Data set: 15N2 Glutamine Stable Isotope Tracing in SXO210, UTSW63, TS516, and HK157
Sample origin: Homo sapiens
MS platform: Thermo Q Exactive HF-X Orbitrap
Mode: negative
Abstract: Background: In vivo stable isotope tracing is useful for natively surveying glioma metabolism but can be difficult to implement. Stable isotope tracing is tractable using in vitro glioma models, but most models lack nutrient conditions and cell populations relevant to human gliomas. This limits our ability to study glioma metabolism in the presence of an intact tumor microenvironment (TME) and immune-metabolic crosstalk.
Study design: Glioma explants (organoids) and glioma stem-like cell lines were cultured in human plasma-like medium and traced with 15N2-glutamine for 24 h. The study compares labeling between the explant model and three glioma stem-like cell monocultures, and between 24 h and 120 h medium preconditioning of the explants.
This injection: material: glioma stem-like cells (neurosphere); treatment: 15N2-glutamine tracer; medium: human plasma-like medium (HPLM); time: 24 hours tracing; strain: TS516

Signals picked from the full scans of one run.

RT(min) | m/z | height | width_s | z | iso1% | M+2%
1.55 | 109.942 | 9.4e4 | 10 | - | - | -
1.55 | 299.026 | 8.6e4 | 40 | - | - | -
1.55 | 220.037 | 7.6e4 | 110 | - | - | -
1.55 | 616.471 | 6.7e4 | 32 | - | - | -
1.55 | 155.010 | 5.5e4 | 31 | - | - | -
1.55 | 309.170 | 5.0e4 | 30 | - | - | -
1.55 | 233.041 | 4.7e4 | 22 | - | - | -
1.55 | 154.087 | 4.6e4 | 15 | - | - | -
1.55 | 784.513 | 4.2e4 | 8 | - | - | -
1.55 | 195.066 | 3.7e4 | 7 | - | - | -
1.56 | 118.004 | 3.7e5 | 171 | - | - | -
1.56 | 379.216 | 7.7e4 | 26 | - | - | -
1.56 | 385.110 | 5.8e4 | 20 | - | - | -
1.56 | 83.025 | 5.0e4 | 31 | - | - | -
1.56 | 124.991 | 5.0e4 | 13 | - | - | -
1.56 | 222.015 | 4.7e4 | 14 | - | - | -
1.58 | 98.025 | 2.1e5 | 269 | - | - | -
1.58 | 127.003 | 9.9e4 | 12 | - | - | -
1.58 | 176.010 | 7.8e4 | 21 | - | - | -
1.58 | 99.009 | 7.3e4 | 29 | - | - | -
1.58 | 283.048 | 6.3e4 | 68 | - | - | -
1.58 | 150.989 | 5.6e4 | 39 | - | - | -
1.58 | 157.050 | 5.5e4 | 60 | - | - | -
1.58 | 329.233 | 5.2e4 | 16 | - | - | -
1.58 | 155.947 | 4.7e4 | 12 | - | - | -
1.60 | 148.999 | 3.3e5 | 173 | - | - | -
1.60 | 168.031 | 2.4e5 | 183 | - | - | -
1.60 | 96.970 | 1.8e5 | 36 | - | - | -
1.60 | 244.982 | 5.5e4 | 28 | - | - | -
1.60 | 155.037 | 4.3e4 | 22 | - | - | -
1.60 | 110.024 | 4.2e4 | 23 | - | - | -
1.60 | 170.997 | 4.0e4 | 10 | - | - | -
1.60 | 199.026 | 3.6e4 | 9 | - | - | -
1.62 | 72.993 | 6.8e5 | 56 | - | - | -
1.62 | 160.010 | 3.2e5 | 61 | - | - | -
1.62 | 96.977 | 2.9e5 | 9 | - | - | -
1.62 | 480.309 | 1.8e5 | 38 | - | - | -
1.62 | 187.134 | 1.4e5 | 13 | - | - | -
1.62 | 270.207 | 1.2e5 | 13 | - | - | -
1.62 | 193.026 | 1.2e5 | 162 | - | - | -
